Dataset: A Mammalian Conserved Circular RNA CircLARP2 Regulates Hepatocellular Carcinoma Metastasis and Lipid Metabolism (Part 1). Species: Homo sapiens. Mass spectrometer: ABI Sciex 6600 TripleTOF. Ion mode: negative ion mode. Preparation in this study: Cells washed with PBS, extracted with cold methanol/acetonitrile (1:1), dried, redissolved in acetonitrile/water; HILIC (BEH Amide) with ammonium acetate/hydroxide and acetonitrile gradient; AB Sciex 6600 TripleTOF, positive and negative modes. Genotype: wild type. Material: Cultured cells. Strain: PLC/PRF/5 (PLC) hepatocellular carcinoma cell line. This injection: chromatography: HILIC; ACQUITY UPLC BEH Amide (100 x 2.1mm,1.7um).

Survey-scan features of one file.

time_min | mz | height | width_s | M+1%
11.91 | 1454.913 | 1.1e5 | 4 | 82
11.91 | 1062.589 | 1.0e5 | 5 | -
11.91 | 1544.915 | 9.5e4 | 4 | -
11.92 | 844.550 | 6.5e5 | 6 | 46
11.92 | 1138.751 | 4.5e5 | 7 | 63
11.92 | 654.571 | 3.2e5 | 7 | 44
11.92 | 824.545 | 2.3e5 | 7 | 48
11.92 | 958.619 | 1.8e5 | 6 | -
11.92 | 649.555 | 1.7e5 | 6 | -
11.92 | 709.462 | 1.5e5 | 5 | -
11.92 | 862.523 | 1.4e5 | 8 | -
11.92 | 310.932 | 1.2e5 | 9 | -
11.92 | 875.618 | 1.2e5 | 8 | -
11.92 | 692.452 | 1.0e5 | 6 | -
11.92 | 304.915 | 1.0e5 | 9 | -
11.94 | 627.535 | 7.3e5 | 7 | 37
11.94 | 678.532 | 7.2e5 | 6 | 35
11.94 | 786.532 | 4.6e5 | 7 | 46
11.94 | 952.630 | 3.5e5 | 8 | 59
11.94 | 724.524 | 2.0e5 | 8 | -
11.94 | 759.567 | 1.9e5 | 10 | -
11.94 | 872.566 | 1.4e5 | 10 | -
11.94 | 760.589 | 1.3e5 | 6 | -
11.94 | 810.531 | 1.1e5 | 9 | -
11.94 | 668.586 | 1.0e5 | 6 | -
11.96 | 868.650 | 6.8e5 | 11 | -
11.96 | 824.619 | 2.9e5 | 7 | 45
11.96 | 1170.779 | 2.5e5 | 6 | 68
11.96 | 1631.975 | 1.1e5 | 4 | -
11.96 | 915.618 | 1.1e5 | 5 | -
11.96 | 1600.155 | 1.0e5 | 4 | 104
11.98 | 880.534 | 1.2e6 | 12 | 43
11.98 | 1628.969 | 7.9e5 | 7 | -
11.98 | 1310.103 | 4.8e5 | 5 | 73
11.98 | 1558.187 | 3.9e5 | 10 | 76
11.98 | 820.550 | 3.7e5 | 6 | -
11.98 | 942.503 | 3.6e5 | 6 | 31
11.98 | 802.519 | 2.7e5 | 13 | 60
11.98 | 1522.124 | 2.2e5 | 5 | 90
11.98 | 948.522 | 2.1e5 | 13 | -
11.98 | 1472.111 | 1.6e5 | 8 | -
11.98 | 889.482 | 1.5e5 | 7 | -
11.98 | 1504.143 | 1.4e5 | 7 | -
11.98 | 1465.110 | 1.2e5 | 4 | -
11.98 | 1190.782 | 1.1e5 | 6 | -
11.98 | 1505.166 | 1.0e5 | 9 | -
11.98 | 1626.171 | 9.4e4 | 5 | -
11.99 | 838.562 | 9.0e5 | 21 | -
11.99 | 1532.168 | 3.4e5 | 7 | 92
11.99 | 1135.725 | 3.0e5 | 14 | 50
11.99 | 1585.206 | 1.9e5 | 7 | -
11.99 | 767.610 | 1.6e5 | 4 | -
11.99 | 1582.096 | 1.5e5 | 4 | -
11.99 | 900.533 | 1.4e5 | 20 | -
11.99 | 1542.178 | 1.2e5 | 6 | -
12.01 | 1492.932 | 8.5e5 | 8 | 88
12.01 | 1498.126 | 3.9e5 | 9 | 107
12.01 | 1555.221 | 2.3e5 | 8 | 98
12.01 | 1546.185 | 2.0e5 | 8 | -
12.01 | 1580.089 | 1.8e5 | 8 | -
12.01 | 931.631 | 1.2e5 | 6 | -
12.03 | 744.912 | 6.9e5 | 5 | -
12.03 | 780.640 | 3.7e5 | 6 | -
12.03 | 828.519 | 3.2e5 | 11 | 60
12.03 | 858.543 | 3.0e5 | 7 | 61
12.03 | 1526.205 | 2.6e5 | 9 | 115
12.03 | 964.696 | 2.1e5 | 4 | -
12.03 | 890.490 | 1.4e5 | 6 | -
12.04 | 830.635 | 7.0e5 | 8 | -
12.04 | 744.948 | 6.2e5 | 8 | 46
12.04 | 745.187 | 5.2e5 | 6 | -
12.04 | 839.563 | 4.2e5 | 23 | -
12.04 | 281.249 | 4.2e5 | 9 | 28
12.04 | 1538.121 | 2.1e5 | 8 | 118
12.04 | 1574.074 | 2.0e5 | 8 | 83
12.04 | 1534.178 | 1.4e5 | 9 | -
12.06 | 1460.111 | 8.0e5 | 7 | 96
12.06 | 1482.913 | 4.3e5 | 7 | 90
12.06 | 662.576 | 3.6e5 | 11 | 67
12.06 | 1486.128 | 3.2e5 | 5 | -
12.06 | 906.637 | 2.6e5 | 6 | 69
12.06 | 1492.532 | 2.0e5 | 6 | -
12.06 | 232.932 | 1.8e5 | 8 | -
12.06 | 1530.191 | 1.6e5 | 11 | -
12.06 | 283.265 | 1.5e5 | 10 | -
12.06 | 813.593 | 1.3e5 | 8 | -
12.06 | 1525.139 | 1.2e5 | 8 | -
12.08 | 754.623 | 4.6e5 | 7 | 45
12.08 | 1478.519 | 4.4e5 | 6 | 183
12.08 | 1449.848 | 3.3e5 | 10 | 92
12.08 | 1492.030 | 2.5e5 | 5 | -
12.08 | 1483.099 | 1.8e5 | 9 | -
12.08 | 1489.509 | 1.7e5 | 4 | 206
12.08 | 1547.189 | 1.7e5 | 10 | -
12.08 | 807.552 | 1.2e5 | 10 | -
12.10 | 636.560 | 8.2e5 | 7 | 46
12.10 | 764.559 | 7.1e5 | 7 | 52
12.10 | 311.021 | 3.1e5 | 9 | -
12.10 | 1289.852 | 3.0e5 | 7 | 97
12.10 | 1501.412 | 2.9e5 | 4 | -
12.10 | 1105.735 | 2.6e5 | 5 | 183
12.10 | 401.079 | 2.3e5 | 8 | -
12.10 | 1500.185 | 2.3e5 | 4 | 140
12.10 | 1775.173 | 2.1e5 | 4 | -
12.10 | 1425.391 | 2.1e5 | 5 | -
12.10 | 1371.832 | 1.8e5 | 4 | -
12.10 | 301.917 | 1.7e5 | 16 | -
12.10 | 840.572 | 1.4e5 | 23 | -
12.10 | 590.553 | 1.3e5 | 5 | -
12.10 | 717.530 | 1.3e5 | 30 | -
12.11 | 1534.903 | 1.1e6 | 7 | 80
12.11 | 1467.417 | 9.7e5 | 6 | 54
12.11 | 231.932 | 9.7e5 | 22 | -
12.11 | 265.149 | 2.9e5 | 9 | -
12.11 | 1501.911 | 2.5e5 | 6 | -
12.11 | 626.530 | 2.5e5 | 5 | -
12.11 | 653.550 | 2.1e5 | 6 | -
12.11 | 722.516 | 1.0e5 | 31 | -
12.13 | 761.581 | 1.0e6 | 8 | 41
12.13 | 1628.968 | 9.1e5 | 8 | 101
12.13 | 910.659 | 4.9e5 | 16 | -
12.13 | 325.186 | 1.6e5 | 13 | -
12.13 | 918.664 | 1.6e5 | 16 | -
12.13 | 934.658 | 1.2e5 | 6 | -
12.13 | 1155.288 | 1.1e5 | 4 | 181
12.15 | 956.708 | 8.4e5 | 6 | 51
12.15 | 1309.841 | 7.2e5 | 7 | 87
12.15 | 869.651 | 6.2e5 | 6 | 54
12.15 | 1543.218 | 3.5e5 | 8 | 96
12.15 | 1552.218 | 2.2e5 | 5 | 85
12.15 | 960.635 | 2.1e5 | 12 | -
12.15 | 1070.700 | 2.0e5 | 6 | 57
12.15 | 1365.374 | 1.9e5 | 5 | 197
12.15 | 888.579 | 1.5e5 | 7 | -
12.15 | 1611.199 | 1.3e5 | 8 | 93
12.15 | 862.561 | 1.3e5 | 6 | -
12.16 | 1034.740 | 9.8e5 | 7 | 70
12.16 | 730.579 | 6.7e5 | 9 | 45
12.16 | 988.735 | 3.9e5 | 6 | 60
12.16 | 920.647 | 3.5e5 | 6 | 53
12.16 | 669.513 | 2.1e5 | 9 | 64
12.16 | 1279.829 | 2.1e5 | 6 | 93
12.16 | 1423.837 | 2.0e5 | 7 | 54
12.16 | 927.621 | 1.7e5 | 10 | -
12.16 | 690.547 | 1.4e5 | 7 | -
12.16 | 301.931 | 1.4e5 | 7 | -
12.16 | 659.484 | 9.8e4 | 5 | -
12.18 | 858.587 | 3.5e5 | 7 | 50
12.18 | 787.602 | 3.3e5 | 12 | -
12.18 | 1161.740 | 2.9e5 | 9 | 72
12.18 | 1642.324 | 1.6e5 | 5 | 97
12.18 | 221.155 | 1.4e5 | 8 | -
12.18 | 1323.765 | 1.3e5 | 5 | -
12.18 | 1399.807 | 1.2e5 | 5 | -
12.18 | 730.543 | 1.1e5 | 11 | -
12.20 | 1331.823 | 9.0e5 | 7 | 74
12.20 | 976.698 | 3.7e5 | 8 | 66
12.20 | 780.639 | 3.7e5 | 8 | 63
12.20 | 979.641 | 3.1e5 | 8 | 54
12.20 | 973.623 | 2.3e5 | 8 | -
12.20 | 930.691 | 1.6e5 | 6 | -
12.20 | 1041.609 | 1.2e5 | 4 | -
12.20 | 943.678 | 1.2e5 | 8 | -
12.20 | 862.636 | 1.1e5 | 4 | -
12.22 | 890.642 | 6.1e5 | 8 | 47
12.22 | 1615.277 | 3.7e5 | 6 | 88
12.22 | 1008.725 | 3.0e5 | 6 | 45
12.22 | 782.611 | 2.4e5 | 5 | -
12.22 | 812.618 | 1.5e5 | 13 | 60
12.22 | 816.190 | 1.4e5 | 8 | -
12.22 | 815.668 | 1.3e5 | 12 | -
12.22 | 1562.218 | 1.0e5 | 5 | 121
12.23 | 875.690 | 1.2e6 | 12 | 61
12.23 | 808.552 | 2.2e5 | 20 | 38
12.23 | 849.676 | 1.9e5 | 7 | 55
12.23 | 1683.264 | 1.4e5 | 5 | 87
12.25 | 732.558 | 6.2e5 | 9 | 48
12.25 | 806.587 | 6.2e5 | 11 | 42
12.25 | 1588.233 | 4.5e5 | 6 | 119
12.25 | 940.630 | 2.2e5 | 9 | 50
12.25 | 910.615 | 2.0e5 | 9 | -
12.25 | 1020.578 | 1.7e5 | 8 | 60
12.25 | 930.596 | 1.6e5 | 9 | 51
12.25 | 874.573 | 1.5e5 | 8 | 50
12.25 | 1656.222 | 1.5e5 | 8 | 121
12.25 | 936.674 | 1.5e5 | 14 | -
12.25 | 1619.245 | 1.5e5 | 6 | 53
12.25 | 1542.191 | 1.4e5 | 7 | -
12.25 | 1078.712 | 1.2e5 | 6 | 62
12.25 | 1022.598 | 1.0e5 | 4 | -
12.27 | 866.631 | 8.4e5 | 8 | 61
12.27 | 952.590 | 6.5e5 | 7 | 42
12.27 | 757.628 | 4.4e5 | 8 | 48
12.27 | 946.575 | 4.1e5 | 8 | 41
12.27 | 895.669 | 4.0e5 | 9 | 29
12.27 | 828.594 | 4.0e5 | 8 | 54
12.27 | 914.615 | 4.0e5 | 10 | 66
12.27 | 786.606 | 3.6e5 | 12 | -
12.27 | 864.576 | 1.9e5 | 8 | -
12.27 | 1166.784 | 1.5e5 | 7 | 84
12.27 | 854.629 | 1.1e5 | 14 | -
12.29 | 1287.797 | 6.8e5 | 6 | 66
12.29 | 870.566 | 5.5e5 | 6 | 58
12.29 | 1574.194 | 1.7e5 | 5 | 58
12.29 | 1014.562 | 1.6e5 | 9 | -
12.29 | 938.554 | 1.3e5 | 5 | 62
12.29 | 1355.783 | 1.1e5 | 6 | -
12.30 | 857.680 | 1.0e6 | 15 | 52
12.30 | 869.682 | 8.3e5 | 8 | 53
12.30 | 780.586 | 5.2e5 | 17 | -
12.30 | 766.579 | 4.9e5 | 17 | 48
12.30 | 694.602 | 2.9e5 | 8 | 50
12.30 | 1120.683 | 2.6e5 | 6 | 56
12.30 | 1564.235 | 2.4e5 | 6 | 86
12.30 | 846.568 | 2.2e5 | 11 | 51
12.30 | 668.587 | 2.1e5 | 8 | 55
12.30 | 1209.783 | 1.8e5 | 7 | 69
12.30 | 937.674 | 1.5e5 | 12 | 52
12.30 | 932.538 | 9.5e4 | 4 | -
12.32 | 860.602 | 1.2e6 | 7 | 54
12.32 | 624.560 | 3.1e5 | 6 | -
12.32 | 928.590 | 3.0e5 | 7 | 52
12.32 | 856.610 | 2.0e5 | 25 | 53
12.32 | 922.574 | 1.5e5 | 9 | -
12.32 | 1632.222 | 1.3e5 | 5 | 88
12.34 | 820.551 | 7.1e5 | 7 | 42
12.34 | 782.574 | 3.2e5 | 7 | -
12.34 | 1261.779 | 1.9e5 | 7 | -
12.34 | 642.587 | 1.9e5 | 9 | 31
12.34 | 599.531 | 1.7e5 | 7 | -
12.34 | 888.536 | 1.5e5 | 5 | -
12.34 | 677.548 | 1.4e5 | 5 | -
12.34 | 1526.195 | 1.4e5 | 5 | 63
12.34 | 678.561 | 1.2e5 | 10 | 60
12.34 | 882.523 | 1.2e5 | 7 | -
12.36 | 688.591 | 1.2e6 | 9 | 47
12.36 | 1147.788 | 8.7e5 | 9 | 70
12.36 | 566.554 | 3.6e5 | 6 | 32
12.36 | 626.550 | 2.2e5 | 6 | -
12.36 | 602.531 | 2.1e5 | 7 | 30
12.36 | 629.550 | 2.0e5 | 6 | -
12.36 | 705.581 | 1.3e5 | 9 | -
12.36 | 680.548 | 1.2e5 | 6 | -
12.37 | 1314.758 | 8.0e5 | 8 | 66
12.37 | 1200.765 | 4.2e5 | 8 | 69
12.37 | 638.575 | 2.4e5 | 8 | 41
12.37 | 1330.727 | 1.6e5 | 9 | 89
12.37 | 1231.689 | 1.5e5 | 6 | 80
12.37 | 1376.727 | 1.5e5 | 6 | -
12.37 | 1268.749 | 1.4e5 | 8 | 73
12.37 | 1239.744 | 1.2e5 | 7 | -
12.37 | 624.506 | 1.2e5 | 5 | -
12.37 | 230.956 | 1.1e5 | 22 | -
12.39 | 206.973 | 8.9e5 | 33 | -
12.39 | 1262.735 | 5.0e5 | 6 | 74
12.39 | 1196.776 | 4.5e5 | 7 | 41
12.39 | 1308.742 | 4.0e5 | 8 | 79
12.39 | 898.657 | 2.7e5 | 12 | 73
12.39 | 1230.750 | 1.3e5 | 5 | -
12.39 | 1032.723 | 1.1e5 | 6 | 68
12.41 | 872.581 | 5.6e5 | 9 | 54
12.41 | 1481.935 | 5.0e5 | 7 | 54
12.41 | 662.612 | 3.1e5 | 7 | 64
12.41 | 725.609 | 2.3e5 | 6 | -
12.41 | 395.391 | 1.9e5 | 8 | 40
12.41 | 698.589 | 1.7e5 | 6 | -
12.41 | 1382.746 | 1.6e5 | 8 | 62
12.41 | 580.533 | 1.0e5 | 6 | -
12.42 | 1468.932 | 9.4e5 | 7 | 82
12.42 | 828.658 | 2.8e5 | 7 | 51
12.42 | 835.619 | 1.7e5 | 18 | -
12.42 | 699.593 | 1.6e5 | 9 | -
12.44 | 1383.876 | 3.6e5 | 8 | 82
12.44 | 1236.736 | 2.5e5 | 11 | 81
12.44 | 1592.262 | 2.1e5 | 10 | 102
12.44 | 900.533 | 1.6e5 | 6 | -
12.44 | 1544.200 | 1.4e5 | 5 | 95
12.44 | 940.568 | 1.2e5 | 9 | 80
12.44 | 233.931 | 1.0e5 | 20 | -
12.44 | 764.585 | 9.9e4 | 26 | -
12.46 | 682.602 | 9.2e5 | 8 | 42
12.46 | 838.562 | 9.0e5 | 7 | 47
12.46 | 820.592 | 3.7e5 | 7 | 49
12.46 | 802.644 | 3.6e5 | 6 | 53
12.46 | 808.600 | 3.5e5 | 8 | 36
12.46 | 948.590 | 2.6e5 | 10 | 54
12.46 | 636.597 | 2.1e5 | 8 | 55
12.46 | 256.956 | 2.0e5 | 25 | -
12.46 | 1282.725 | 1.9e5 | 6 | 69
12.46 | 906.549 | 1.9e5 | 6 | 63
12.46 | 311.170 | 1.4e5 | 22 | -
12.46 | 762.569 | 1.2e5 | 26 | -
12.46 | 656.586 | 1.2e5 | 7 | -
12.46 | 604.570 | 1.1e5 | 6 | -
12.48 | 960.673 | 7.1e5 | 7 | 59
12.48 | 1142.739 | 6.0e5 | 7 | 77
12.48 | 1288.738 | 3.7e5 | 7 | 92
12.48 | 1174.748 | 1.6e5 | 6 | 77
12.48 | 672.574 | 1.2e5 | 9 | 63
12.48 | 1304.712 | 1.2e5 | 5 | -
12.48 | 1356.730 | 1.1e5 | 4 | -
12.48 | 1210.726 | 1.1e5 | 4 | -
12.48 | 756.637 | 1.0e5 | 5 | -
12.48 | 876.583 | 9.9e4 | 22 | -
12.48 | 932.611 | 9.7e4 | 9 | -
12.48 | 934.544 | 9.6e4 | 15 | -
12.49 | 650.575 | 6.4e5 | 6 | 42
12.49 | 1265.850 | 5.6e5 | 6 | 74
12.49 | 954.606 | 4.6e5 | 8 | 56
12.49 | 1277.852 | 2.7e5 | 6 | 62
12.49 | 578.554 | 2.4e5 | 7 | 45
12.49 | 945.647 | 2.4e5 | 8 | 69
12.49 | 1357.865 | 1.8e5 | 6 | 83
12.49 | 936.631 | 1.5e5 | 8 | -
12.49 | 1022.594 | 1.4e5 | 8 | 53
12.49 | 904.647 | 1.4e5 | 8 | 68
12.49 | 1016.578 | 1.4e5 | 6 | 53
12.49 | 963.651 | 1.3e5 | 7 | -
12.49 | 377.274 | 1.2e5 | 17 | -
12.49 | 962.645 | 1.2e5 | 8 | -
12.49 | 664.591 | 1.2e5 | 11 | -
12.49 | 692.547 | 1.1e5 | 8 | -
12.49 | 1257.793 | 1.0e5 | 4 | -
12.49 | 640.547 | 9.6e4 | 6 | -
12.51 | 1204.799 | 3.6e5 | 11 | 68
12.51 | 919.631 | 2.7e5 | 8 | -
12.51 | 641.550 | 2.0e5 | 6 | 28
12.51 | 1004.729 | 1.6e5 | 5 | 61
12.51 | 310.932 | 1.6e5 | 9 | -
12.51 | 304.915 | 1.6e5 | 8 | -
12.51 | 316.949 | 1.2e5 | 7 | -
12.51 | 746.517 | 1.2e5 | 20 | -
12.51 | 902.597 | 1.0e5 | 12 | 79
12.51 | 379.270 | 9.8e4 | 30 | -
12.51 | 255.234 | 9.5e4 | 18 | -
12.53 | 529.465 | 5.8e5 | 6 | 47
12.53 | 242.944 | 3.9e5 | 11 | -
12.53 | 838.522 | 3.6e5 | 5 | 53
12.53 | 832.508 | 3.1e5 | 6 | 43
12.53 | 614.531 | 2.8e5 | 6 | 42
12.53 | 248.962 | 1.9e5 | 8 | -
12.53 | 838.637 | 1.7e5 | 11 | -
12.53 | 852.578 | 1.7e5 | 6 | 40
12.53 | 1476.178 | 1.5e5 | 8 | 104
12.53 | 900.493 | 1.3e5 | 5 | -
12.53 | 1570.181 | 1.2e5 | 6 | 88
12.55 | 908.647 | 3.2e5 | 6 | 63
12.55 | 934.660 | 2.2e5 | 7 | 52
12.55 | 760.515 | 1.3e5 | 17 | -
12.55 | 854.508 | 1.1e5 | 6 | -
12.57 | 784.590 | 1.1e6 | 8 | 49
12.57 | 830.633 | 9.2e5 | 8 | 58
12.57 | 794.656 | 9.1e5 | 6 | 55
12.57 | 1432.116 | 4.2e5 | 7 | 105
12.57 | 826.563 | 4.2e5 | 7 | 53
12.57 | 912.633 | 3.8e5 | 8 | 47
12.57 | 932.525 | 3.5e5 | 8 | 61
12.57 | 1502.196 | 2.9e5 | 10 | 106
12.57 | 813.541 | 2.3e5 | 9 | 34
12.57 | 918.626 | 2.2e5 | 10 | -
12.57 | 1454.098 | 2.1e5 | 6 | 85
12.57 | 994.497 | 1.8e5 | 6 | 38
12.57 | 890.551 | 1.6e5 | 6 | -
12.57 | 602.531 | 1.0e5 | 5 | -
12.57 | 980.622 | 1.0e5 | 7 | -
12.57 | 768.591 | 9.8e4 | 19 | -
12.57 | 855.513 | 9.6e4 | 5 | -
12.58 | 1480.932 | 7.6e5 | 7 | 86
12.58 | 797.593 | 7.3e5 | 8 | -
12.58 | 822.567 | 7.0e5 | 7 | 47
12.58 | 826.681 | 6.7e5 | 7 | 55
12.58 | 786.523 | 4.2e5 | 8 | 56
12.58 | 870.659 | 4.2e5 | 13 | 47
12.58 | 612.560 | 3.4e5 | 7 | 44
12.58 | 784.627 | 3.4e5 | 9 | 35
12.58 | 1524.223 | 3.0e5 | 6 | 103
12.58 | 1484.147 | 2.9e5 | 6 | 102
12.58 | 842.546 | 2.7e5 | 7 | 56
12.58 | 1395.879 | 2.7e5 | 7 | 80
12.58 | 940.675 | 2.5e5 | 5 | 39
12.58 | 863.660 | 2.2e5 | 7 | 84
12.58 | 1488.144 | 2.1e5 | 7 | 71
12.58 | 910.532 | 1.2e5 | 8 | 50
12.58 | 919.491 | 1.1e5 | 5 | -
12.58 | 884.537 | 1.0e5 | 5 | 78
12.60 | 858.522 | 1.1e6 | 8 | 51
12.60 | 1480.114 | 7.6e5 | 6 | 91
12.60 | 926.508 | 4.5e5 | 8 | 55
12.60 | 728.204 | 4.3e5 | 5 | 44
12.60 | 1528.215 | 3.2e5 | 7 | 90
12.60 | 1556.249 | 3.1e5 | 5 | 76
12.60 | 822.606 | 2.6e5 | 11 | 59
12.60 | 988.705 | 2.5e5 | 8 | 55
12.60 | 812.522 | 2.3e5 | 6 | -
12.60 | 1548.100 | 2.3e5 | 5 | 73
12.60 | 1508.144 | 2.0e5 | 5 | -
12.60 | 666.562 | 1.9e5 | 6 | 45
12.60 | 880.513 | 1.4e5 | 5 | -
12.60 | 464.317 | 1.3e5 | 7 | -
12.60 | 1514.162 | 1.2e5 | 5 | -
